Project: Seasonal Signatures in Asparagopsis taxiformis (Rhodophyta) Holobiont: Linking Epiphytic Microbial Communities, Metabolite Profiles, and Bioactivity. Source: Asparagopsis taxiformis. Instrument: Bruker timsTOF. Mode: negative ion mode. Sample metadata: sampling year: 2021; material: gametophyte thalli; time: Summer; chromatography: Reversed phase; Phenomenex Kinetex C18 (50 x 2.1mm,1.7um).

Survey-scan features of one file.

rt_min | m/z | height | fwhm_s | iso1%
0.59 | 117.0046 | 2.3e3 | 9 | -
0.59 | 287.0114 | 1.9e3 | 9 | -
0.59 | 236.9926 | 1.9e3 | 6 | -
0.62 | 144.9995 | 5.4e3 | 9 | -
0.62 | 329.0218 | 4.2e3 | 9 | -
0.62 | 298.7254 | 3.1e3 | 8 | -
0.62 | 342.6754 | 3.0e3 | 9 | -
0.62 | 301.0273 | 2.9e3 | 8 | -
0.62 | 250.7398 | 2.6e3 | 9 | -
0.62 | 101.0094 | 2.3e3 | 15 | -
0.62 | 296.7278 | 2.1e3 | 8 | -
0.62 | 388.6635 | 2.1e3 | 8 | -
0.62 | 340.6772 | 2.0e3 | 6 | -
0.62 | 344.6735 | 1.8e3 | 8 | -
0.62 | 350.7340 | 1.8e3 | 6 | -
0.62 | 115.0254 | 1.5e3 | 9 | -
0.64 | 359.0152 | 5.0e3 | 13 | -
0.64 | 160.9770 | 4.5e3 | 13 | -
0.64 | 188.9720 | 2.9e3 | 9 | -
0.64 | 344.9993 | 2.8e3 | 9 | -
0.67 | 132.9826 | 2.5e3 | 37 | -
0.67 | 317.0049 | 2.2e3 | 13 | -
0.67 | 302.9888 | 1.9e3 | 9 | -
0.67 | 158.9976 | 1.8e3 | 13 | -
0.67 | 374.9923 | 1.5e3 | 11 | -
0.69 | 178.8443 | 2.6e3 | 15 | -
0.69 | 180.8422 | 2.5e3 | 14 | -
0.71 | 173.0134 | 3.6e3 | 36 | -
0.71 | 220.9963 | 2.0e3 | 31 | -
0.74 | 194.9627 | 1.4e3 | 7 | -
0.76 | 215.8489 | 1.3e3 | 11 | -
0.80 | 168.9466 | 1.7e3 | 17 | -
0.81 | 121.0408 | 2.0e3 | 11 | -
0.81 | 276.8194 | 1.7e3 | 9 | -
0.83 | 309.8238 | 2.2e3 | 14 | -
0.83 | 402.7831 | 1.3e3 | 12 | -
0.85 | 404.7805 | 3.5e3 | 23 | -
0.85 | 406.7788 | 3.4e3 | 20 | -
0.85 | 407.8399 | 1.4e3 | 8 | -
0.85 | 401.7477 | 1.2e3 | 7 | -
